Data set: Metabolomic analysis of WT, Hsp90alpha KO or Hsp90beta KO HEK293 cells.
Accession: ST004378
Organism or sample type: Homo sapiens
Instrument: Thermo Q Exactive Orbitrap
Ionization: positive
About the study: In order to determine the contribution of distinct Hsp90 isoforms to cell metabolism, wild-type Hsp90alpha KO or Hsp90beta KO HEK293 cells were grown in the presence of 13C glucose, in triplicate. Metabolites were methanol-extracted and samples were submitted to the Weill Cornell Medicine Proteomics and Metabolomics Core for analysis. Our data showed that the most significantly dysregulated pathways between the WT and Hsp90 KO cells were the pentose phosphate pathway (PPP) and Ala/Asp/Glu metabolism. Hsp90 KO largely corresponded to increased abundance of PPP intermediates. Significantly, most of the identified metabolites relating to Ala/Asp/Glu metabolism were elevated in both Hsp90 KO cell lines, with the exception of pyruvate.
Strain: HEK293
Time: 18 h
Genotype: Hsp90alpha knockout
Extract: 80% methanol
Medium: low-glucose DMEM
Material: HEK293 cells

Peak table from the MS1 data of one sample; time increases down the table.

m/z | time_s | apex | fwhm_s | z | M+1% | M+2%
602.183 | 731 | 6.4e4 | 7 | - | - | -
822.134 | 731 | 4.8e4 | 7 | - | - | -
546.109 | 731 | 4.6e4 | 8 | - | - | -
156.113 | 731 | 4.6e4 | 330 | - | - | -
155.118 | 731 | 3.5e4 | 7 | - | - | -
159.076 | 731 | 3.1e4 | 5 | - | - | -
247.094 | 732 | 1.8e5 | 10 | - | - | -
202.071 | 732 | 1.0e5 | 34 | - | - | -
293.097 | 732 | 9.2e4 | 8 | - | - | -
288.064 | 732 | 4.4e4 | 12 | - | - | -
220.118 | 732 | 3.9e4 | 130 | - | - | -
127.061 | 732 | 3.6e4 | 25 | - | - | -
156.138 | 732 | 3.2e4 | 13 | - | - | -
819.124 | 734 | 3.6e5 | 10 | 1 | 25 | 14
619.125 | 734 | 2.7e5 | 16 | - | - | -
432.050 | 734 | 2.4e5 | 18 | - | - | -
630.131 | 734 | 2.3e5 | 14 | 1 | 65 | 27
611.098 | 734 | 2.1e5 | 16 | 1 | 53 | -
415.122 | 734 | 2.0e5 | 8 | - | - | -
616.115 | 734 | 1.5e5 | 16 | - | - | -
616.045 | 734 | 1.4e5 | 11 | - | - | -
824.140 | 734 | 1.3e5 | 12 | 1 | 84 | -
618.163 | 734 | 8.5e4 | 17 | - | - | -
636.151 | 734 | 8.4e4 | 11 | - | - | -
855.065 | 734 | 7.9e4 | 8 | - | - | -
390.144 | 734 | 7.3e4 | 14 | - | - | -
421.142 | 734 | 7.3e4 | 6 | - | - | -
628.124 | 734 | 6.0e4 | 12 | - | - | -
629.128 | 734 | 5.4e4 | 8 | - | - | -
306.075 | 734 | 5.3e4 | 8 | - | - | -
621.131 | 734 | 4.9e4 | 11 | - | - | -
207.159 | 734 | 4.3e4 | 38 | - | - | -
250.093 | 734 | 4.2e4 | 12 | - | - | -
117.066 | 734 | 4.1e4 | 73 | - | - | -
237.196 | 734 | 3.4e4 | 270 | - | - | -
335.073 | 735 | 3.6e5 | 14 | 1 | 12 | -
385.127 | 735 | 2.7e5 | 16 | 1 | 17 | -
252.064 | 735 | 2.7e5 | 8 | - | - | -
373.137 | 735 | 2.0e5 | 16 | - | - | -
830.158 | 735 | 1.1e5 | 11 | - | - | -
367.117 | 735 | 5.7e4 | 12 | - | - | -
203.048 | 735 | 5.7e4 | 8 | - | - | -
454.109 | 735 | 4.7e4 | 8 | - | - | -
661.053 | 735 | 4.5e4 | 6 | - | - | -
621.061 | 735 | 4.4e4 | 12 | - | - | -
168.077 | 735 | 4.2e4 | 207 | - | - | -
207.089 | 735 | 4.1e4 | 18 | - | - | -
251.185 | 735 | 3.9e4 | 341 | - | - | -
234.098 | 735 | 3.6e4 | 42 | - | - | -
209.103 | 736 | 2.4e5 | 13 | - | - | -
450.018 | 736 | 1.2e5 | 27 | - | - | -
310.020 | 736 | 1.2e5 | 11 | - | - | -
332.001 | 736 | 9.1e4 | 13 | - | - | -
618.122 | 736 | 6.0e4 | 16 | - | - | -
93.065 | 736 | 5.9e4 | 10 | - | - | -
526.013 | 736 | 5.3e4 | 8 | - | - | -
177.059 | 736 | 4.9e4 | 11 | - | - | -
402.101 | 736 | 4.6e4 | 14 | - | - | -
505.973 | 736 | 4.5e4 | 7 | - | - | -
259.190 | 736 | 4.2e4 | 39 | - | - | -
455.035 | 736 | 4.2e4 | 26 | - | - | -
247.166 | 736 | 4.1e4 | 97 | - | - | -
218.102 | 736 | 3.1e4 | 48 | - | - | -
112.076 | 736 | 3.1e4 | 12 | - | - | -
221.077 | 737 | 4.0e5 | 14 | 1 | 11 | -
630.070 | 737 | 1.5e5 | 16 | - | - | -
711.082 | 737 | 1.4e5 | 12 | - | - | -
615.112 | 737 | 1.4e5 | 14 | - | - | -
174.086 | 737 | 1.3e5 | 12 | - | - | -
245.056 | 737 | 1.2e5 | 46 | - | - | -
408.107 | 737 | 1.1e5 | 16 | - | - | -
502.126 | 737 | 1.0e5 | 16 | - | - | -
191.093 | 737 | 9.9e4 | 12 | - | - | -
427.052 | 737 | 9.7e4 | 16 | - | - | -
208.100 | 737 | 8.8e4 | 12 | - | - | -
127.039 | 737 | 8.1e4 | 12 | - | - | -
513.099 | 737 | 7.2e4 | 8 | - | - | -
617.118 | 737 | 6.5e4 | 16 | - | - | -
635.087 | 737 | 5.7e4 | 12 | - | - | -
717.102 | 737 | 5.4e4 | 12 | - | - | -
220.474 | 737 | 5.4e4 | 10 | - | - | -
395.131 | 737 | 4.5e4 | 16 | - | - | -
150.055 | 737 | 3.9e4 | 39 | - | - | -
174.112 | 737 | 3.6e4 | 20 | - | - | -
140.071 | 737 | 3.5e4 | 57 | - | - | -
98.060 | 737 | 3.5e4 | 71 | - | - | -
88.039 | 737 | 3.4e4 | 19 | - | - | -
149.023 | 737 | 3.3e4 | 29 | - | - | -
176.092 | 737 | 3.2e4 | 34 | - | - | -
145.078 | 737 | 3.1e4 | 7 | - | - | -
297.084 | 737 | 3.1e4 | 11 | - | - | -
143.072 | 738 | 3.2e5 | 12 | - | - | -
150.086 | 738 | 2.9e5 | 12 | - | - | -
207.097 | 738 | 2.8e5 | 12 | - | - | -
233.042 | 738 | 2.3e5 | 13 | - | - | -
405.009 | 738 | 1.1e5 | 18 | - | - | -
712.085 | 738 | 1.1e5 | 12 | - | - | -
194.103 | 738 | 1.1e5 | 11 | - | - | -
189.086 | 738 | 8.7e4 | 12 | - | - | -
292.102 | 738 | 6.3e4 | 16 | - | - | -
449.953 | 738 | 5.1e4 | 18 | - | - | -
499.115 | 738 | 4.3e4 | 13 | - | - | -
238.059 | 738 | 4.2e4 | 13 | - | - | -
465.182 | 738 | 2.8e4 | 6 | - | - | -
529.919 | 740 | 1.2e5 | 22 | - | - | -
354.071 | 740 | 5.8e4 | 16 | - | - | -
347.023 | 740 | 5.3e4 | 19 | - | - | -
410.026 | 740 | 4.9e4 | 14 | - | - | -
138.066 | 740 | 4.4e4 | 85 | - | - | -
274.092 | 740 | 4.2e4 | 11 | - | - | -
205.118 | 740 | 3.6e4 | 8 | - | - | -
154.050 | 740 | 2.9e4 | 10 | - | - | -
394.127 | 741 | 2.8e5 | 16 | - | - | -
422.035 | 741 | 2.0e5 | 19 | - | - | -
409.941 | 741 | 1.7e5 | 21 | - | - | -
605.895 | 741 | 1.3e5 | 21 | - | - | -
236.043 | 741 | 8.4e4 | 18 | - | - | -
588.868 | 741 | 7.5e4 | 21 | - | - | -
137.046 | 741 | 6.7e4 | 42 | - | - | -
801.848 | 741 | 6.2e4 | 21 | - | - | -
114.055 | 741 | 5.4e4 | 370 | - | - | -
173.056 | 741 | 5.2e4 | 11 | - | - | -
341.003 | 741 | 4.4e4 | 11 | - | - | -
102.124 | 741 | 3.5e4 | 13 | - | - | -
636.090 | 741 | 3.3e4 | 14 | - | - | -
164.120 | 741 | 2.9e4 | 59 | - | - | -
144.982 | 742 | 4.0e5 | 27 | - | - | -
146.980 | 742 | 1.9e5 | 29 | - | - | -
294.937 | 742 | 1.5e5 | 23 | - | - | -
490.891 | 742 | 1.1e5 | 21 | - | - | -
551.901 | 742 | 6.0e4 | 29 | - | - | -
684.255 | 742 | 4.9e4 | 17 | - | - | -
322.992 | 742 | 3.5e4 | 12 | - | - | -
110.071 | 742 | 3.4e4 | 8 | - | - | -
426.991 | 742 | 3.2e4 | 5 | - | - | -
329.159 | 742 | 3.1e4 | 51 | - | - | -
142.068 | 742 | 3.0e4 | 8 | - | - | -
392.914 | 743 | 1.8e5 | 19 | - | - | -
507.918 | 743 | 1.7e5 | 21 | - | - | -
213.987 | 743 | 1.2e5 | 18 | - | - | -
170.012 | 743 | 1.0e5 | 13 | - | - | -
414.884 | 743 | 8.4e4 | 42 | - | - | -
319.161 | 743 | 5.3e4 | 12 | - | - | -
316.961 | 743 | 5.1e4 | 24 | - | - | -
147.030 | 743 | 3.4e4 | 12 | - | - | -
377.132 | 743 | 3.4e4 | 12 | - | - | -
614.161 | 743 | 2.9e4 | 49 | - | - | -
140.011 | 744 | 3.8e5 | 21 | - | - | -
98.984 | 744 | 2.9e5 | 21 | - | - | -
311.964 | 744 | 1.4e5 | 22 | - | - | -
373.911 | 744 | 7.9e4 | 48 | - | - | -
253.069 | 744 | 5.8e4 | 18 | - | - | -
233.059 | 744 | 5.0e4 | 24 | - | - | -
638.927 | 744 | 4.7e4 | 21 | - | - | -
686.845 | 744 | 3.3e4 | 18 | - | - | -
116.011 | 746 | 2.6e5 | 26 | - | - | -
353.920 | 746 | 1.1e5 | 33 | - | - | -
703.871 | 746 | 7.1e4 | 21 | - | - | -
401.060 | 746 | 6.7e4 | 16 | - | - | -
357.933 | 746 | 5.2e4 | 36 | - | - | -
218.032 | 746 | 5.0e4 | 17 | - | - | -
899.825 | 746 | 5.0e4 | 17 | - | - | -
164.055 | 746 | 4.4e4 | 31 | - | - | -
329.013 | 746 | 2.9e4 | 11 | - | - | -
148.034 | 747 | 2.0e5 | 16 | 1 | 19 | -
232.118 | 747 | 3.0e4 | 54 | - | - | -
324.059 | 748 | 3.6e5 | 16 | 1 | 13 | -
300.084 | 748 | 8.6e4 | 12 | - | - | -
573.820 | 748 | 4.6e4 | 21 | - | - | -
186.107 | 748 | 4.5e4 | 41 | - | - | -
127.050 | 748 | 3.9e4 | 335 | - | - | -
258.025 | 748 | 3.3e4 | 21 | - | - | -
514.836 | 748 | 3.3e4 | 28 | - | - | -
329.075 | 749 | 1.5e5 | 16 | - | - | -
112.050 | 749 | 8.4e4 | 36 | - | - | -
135.055 | 749 | 5.6e4 | 323 | - | - | -
195.977 | 749 | 4.5e4 | 28 | - | - | -
336.894 | 751 | 2.8e5 | 30 | - | - | -
492.008 | 751 | 1.6e5 | 17 | - | - | -
200.032 | 751 | 1.5e5 | 15 | - | - | -
202.107 | 751 | 5.3e4 | 23 | - | - | -
159.157 | 751 | 4.4e4 | 323 | - | - | -
658.741 | 751 | 3.9e4 | 21 | - | - | -
327.069 | 751 | 3.5e4 | 11 | - | - | -
185.165 | 751 | 3.2e4 | 309 | - | - | -
266.073 | 752 | 1.9e5 | 16 | - | - | -
151.070 | 752 | 1.1e5 | 15 | - | - | -
451.167 | 752 | 9.6e4 | 14 | - | - | -
260.053 | 752 | 9.3e4 | 15 | - | - | -
497.024 | 752 | 4.6e4 | 17 | - | - | -
326.065 | 752 | 3.5e4 | 16 | - | - | -
653.786 | 752 | 3.3e4 | 21 | - | - | -
478.092 | 752 | 3.2e4 | 16 | - | - | -
243.026 | 753 | 2.7e5 | 18 | 1 | 8 | -
278.063 | 753 | 7.3e4 | 19 | - | - | -
262.139 | 753 | 7.0e4 | 15 | - | - | -
269.072 | 753 | 4.6e4 | 14 | - | - | -
400.900 | 753 | 4.5e4 | 30 | - | - | -
434.886 | 753 | 3.4e4 | 22 | - | - | -
203.150 | 754 | 3.2e5 | 25 | 1 | 10 | -
